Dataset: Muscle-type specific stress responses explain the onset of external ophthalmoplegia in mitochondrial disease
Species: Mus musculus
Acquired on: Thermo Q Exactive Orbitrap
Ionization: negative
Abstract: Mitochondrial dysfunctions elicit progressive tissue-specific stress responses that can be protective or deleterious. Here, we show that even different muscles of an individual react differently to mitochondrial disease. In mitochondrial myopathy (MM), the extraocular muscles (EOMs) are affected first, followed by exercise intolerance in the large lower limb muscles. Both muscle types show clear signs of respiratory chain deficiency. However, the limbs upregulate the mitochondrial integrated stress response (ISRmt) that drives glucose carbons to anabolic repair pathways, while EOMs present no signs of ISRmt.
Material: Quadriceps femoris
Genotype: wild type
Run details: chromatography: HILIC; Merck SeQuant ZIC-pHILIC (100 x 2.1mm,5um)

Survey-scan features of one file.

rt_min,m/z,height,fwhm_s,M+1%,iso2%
8.72,636.688,1.2e6,43,-,-
8.72,674.646,7.5e5,30,-,-
8.72,574.686,5.6e5,22,-,-
8.72,292.544,5.3e5,12,-,-
8.72,188.981,4.7e5,65,-,-
8.74,161.953,6.2e5,50,-,-
8.74,240.857,4.5e5,51,-,-
8.74,144.991,4.1e5,45,-,-
8.74,172.926,3.7e5,45,-,-
8.74,417.935,3.7e5,9,-,-
8.74,200.908,2.5e5,23,-,-
8.76,298.862,4.9e6,76,-,-
8.76,317.979,8.2e5,9,-,-
8.76,455.891,7.6e5,12,-,-
8.76,200.910,3.1e5,16,-,-
8.77,218.023,4.9e6,12,12,9
8.77,374.774,2.2e6,64,-,-
8.77,355.935,1.5e6,7,-,-
8.77,273.989,1.5e6,13,-,-
8.77,400.816,9.5e5,66,-,-
8.77,598.731,9.0e5,43,-,-
8.77,555.848,6.1e5,6,-,-
8.77,576.685,4.4e5,10,-,-
8.77,340.814,3.4e5,37,-,-
8.79,140.979,6.5e5,56,-,-
8.79,80.965,5.1e5,33,-,-
8.79,89.002,3.7e5,110,-,-
8.79,85.030,2.7e5,14,-,-
8.79,102.057,2.5e5,7,-,-
8.81,398.818,3.0e6,69,-,-
8.81,162.948,1.6e6,66,-,-
8.81,698.690,5.8e5,55,-,-
8.81,514.683,3.7e5,24,-,-
8.81,357.933,3.6e5,7,-,-
8.81,96.990,3.4e5,44,-,-
8.83,700.689,2.8e5,14,-,-
8.85,536.730,1.9e6,51,-,-
8.85,164.038,8.1e5,3,-,-
8.85,637.689,4.4e5,8,-,-
8.85,74.968,2.5e5,12,-,-
8.85,506.728,2.2e5,7,-,-
8.87,183.965,8.4e5,80,-,-
8.87,199.909,5.7e5,20,-,-
8.87,600.729,4.9e5,38,-,-
8.87,162.954,4.1e5,44,-,-
8.87,487.751,3.6e5,8,-,-
8.87,440.770,3.5e5,12,-,-
8.89,222.098,2.7e6,9,-,-
8.89,101.025,2.0e6,9,-,-
8.89,181.029,1.3e6,12,-,-
8.89,156.914,7.3e5,38,-,-
8.89,512.685,6.9e5,53,-,-
8.89,346.119,5.5e5,9,-,-
8.89,156.991,3.9e5,9,-,-
8.89,420.032,3.7e5,8,-,-
8.91,336.818,7.4e6,72,6,-
8.91,200.981,1.3e6,12,-,-
8.91,300.860,1.2e6,43,-,-
8.91,173.009,6.9e5,8,-,-
8.91,338.893,6.1e5,8,-,-
8.91,158.119,5.7e5,9,-,-
8.91,300.937,5.1e5,13,-,-
8.91,99.046,4.7e5,9,-,-
8.91,457.988,3.3e5,7,-,-
8.91,180.007,3.2e5,7,-,-
8.91,557.944,3.0e5,6,-,-
8.91,163.061,2.9e5,21,-,-
8.93,220.119,7.8e5,12,-,-
8.93,159.965,6.0e5,23,-,-
8.93,798.647,3.4e5,14,-,-
8.93,227.202,3.1e5,6,-,-
8.93,537.730,3.1e5,30,-,-
8.93,438.849,2.7e5,7,-,-
8.95,260.906,2.2e6,76,-,-
8.95,500.772,5.6e5,42,-,-
8.95,612.644,5.0e5,46,-,-
8.95,320.076,4.5e5,7,-,-
8.97,60.980,7.9e6,7,-,-
8.97,173.082,9.6e5,9,-,-
8.97,138.992,7.2e5,60,-,-
8.97,71.014,4.2e5,30,-,-
8.99,61.006,8.4e6,12,-,-
8.99,96.970,4.3e6,7,-,-
8.99,59.996,4.2e5,26,-,-
8.99,98.949,1.8e5,8,-,-
9.01,59.014,2.2e6,7,-,-
9.01,430.740,5.7e5,38,-,-
9.03,60.981,7.6e6,10,-,-
9.03,135.030,1.8e6,9,-,-
9.03,60.990,1.7e6,6,-,-
9.03,173.093,1.6e6,10,-,-
9.03,256.870,4.9e5,70,-,-
9.03,101.061,4.1e5,28,-,-
9.03,487.751,3.5e5,9,-,-
9.05,197.022,3.8e5,5,-,-
9.05,576.685,2.4e5,8,-,-
9.06,167.021,2.2e6,9,-,-
9.08,96.970,8.2e6,3,-,-
9.08,215.033,1.0e6,13,-,-
9.08,179.056,5.9e5,9,-,-
9.10,90.936,4.5e6,8,-,-
9.10,274.835,1.2e6,16,-,-
9.10,245.043,6.8e5,10,-,-
9.10,512.704,4.1e5,16,-,-
9.12,304.778,5.0e5,12,-,-
9.12,572.707,4.2e5,16,-,-
9.12,414.745,2.4e5,9,-,-
9.14,61.006,7.7e6,27,-,-
9.14,172.882,2.8e6,16,-,-
9.14,272.838,2.2e6,15,-,-
9.14,410.750,1.4e6,15,-,-
9.14,97.984,8.8e5,43,-,-
9.14,412.748,7.9e5,17,-,-
9.16,310.794,2.5e6,15,-,-
9.16,246.814,1.5e6,10,-,-
9.16,372.795,1.4e6,14,-,-
9.16,386.724,7.0e5,10,-,-
9.16,366.760,5.2e5,10,-,-
9.16,348.768,5.2e5,10,-,-
9.16,384.727,5.2e5,10,-,-
9.16,102.057,3.8e5,15,-,-
9.16,320.747,3.4e5,7,-,-
9.16,314.789,3.1e5,13,-,-
9.16,118.964,2.4e5,6,-,-
9.18,60.980,7.1e6,8,-,-
9.18,90.936,5.0e6,8,-,-
9.18,134.926,5.0e6,15,-,-
9.18,98.967,4.2e6,16,-,-
9.18,108.902,3.9e6,9,-,-
9.18,113.952,3.5e6,15,-,-
9.18,110.899,2.4e6,10,-,-
9.18,92.933,1.8e6,13,-,-
9.18,230.845,1.3e6,15,-,-
9.18,248.811,1.2e6,10,-,-
9.18,115.949,1.0e6,16,-,-
9.18,450.704,4.2e5,10,-,-
9.18,234.882,3.7e5,15,-,-
9.18,383.115,3.4e5,12,-,-
9.18,240.798,3.1e5,9,-,-
9.18,238.801,3.0e5,5,-,-
9.18,164.869,2.8e5,7,-,-
9.18,276.833,2.6e5,7,-,-
9.20,228.848,2.6e6,15,-,-
9.20,139.985,2.1e6,10,-,-
9.20,136.923,1.9e6,13,-,-
9.20,312.792,1.5e6,15,-,-
9.20,174.879,1.0e6,14,-,-
9.20,374.792,7.2e5,14,-,-
9.20,510.706,6.8e5,15,-,-
9.20,472.751,6.3e5,14,-,-
9.20,346.771,5.4e5,10,-,-
9.20,302.781,4.9e5,10,-,-
9.20,112.896,4.3e5,10,-,-
9.20,486.751,3.2e5,9,-,-
9.20,227.202,2.8e5,9,-,-
9.20,448.724,2.4e5,7,-,-
9.22,165.041,5.2e5,14,-,-
9.22,448.706,4.6e5,16,-,-
9.22,610.665,3.9e5,14,-,-
9.22,125.001,3.7e5,8,-,-
9.24,61.005,5.8e6,8,-,-
9.24,190.892,3.4e5,12,-,-
9.24,474.747,2.5e5,13,-,-
9.26,514.683,3.2e5,15,-,-
9.26,200.908,2.2e5,7,-,-
9.28,154.916,4.5e6,78,-,-
9.28,138.992,6.0e5,26,-,-
9.28,220.888,2.3e5,12,-,-
9.30,72.970,2.7e6,84,-,-
9.30,115.976,5.5e5,81,-,-
9.30,179.930,3.1e5,7,-,-
9.30,75.009,3.1e5,15,-,-
9.34,676.900,5.9e5,6,-,-
9.34,62.013,5.0e5,15,-,-
9.36,476.984,1.9e6,17,-,-
9.36,514.939,9.5e5,8,-,-
9.36,359.017,5.3e5,14,-,-
9.36,191.020,2.9e5,22,-,-
9.36,578.939,2.6e5,6,-,-
9.36,714.853,2.6e5,6,-,-
9.38,414.984,1.8e6,17,-,-
9.38,576.941,1.3e6,9,-,-
9.38,478.982,4.9e5,17,-,-
9.39,377.028,5.2e6,17,12,15
9.39,61.005,4.8e6,3,-,-
9.39,439.028,4.4e6,16,-,-
9.39,340.075,2.2e6,14,-,-
9.39,755.067,5.6e5,9,-,-
9.39,323.059,4.2e5,5,-,-
9.41,717.109,1.2e6,13,30,-
9.41,555.150,6.6e5,10,-,-
9.41,441.026,5.9e5,17,-,-
9.41,619.151,5.4e5,12,-,-
9.43,277.071,5.5e6,14,11,12
9.43,617.152,3.4e6,12,-,-
9.43,321.061,3.3e6,14,-,-
9.43,60.988,2.4e6,5,-,-
9.43,248.044,1.6e6,15,-,-
9.43,341.069,1.5e6,14,-,-
9.43,141.550,6.3e5,7,-,-
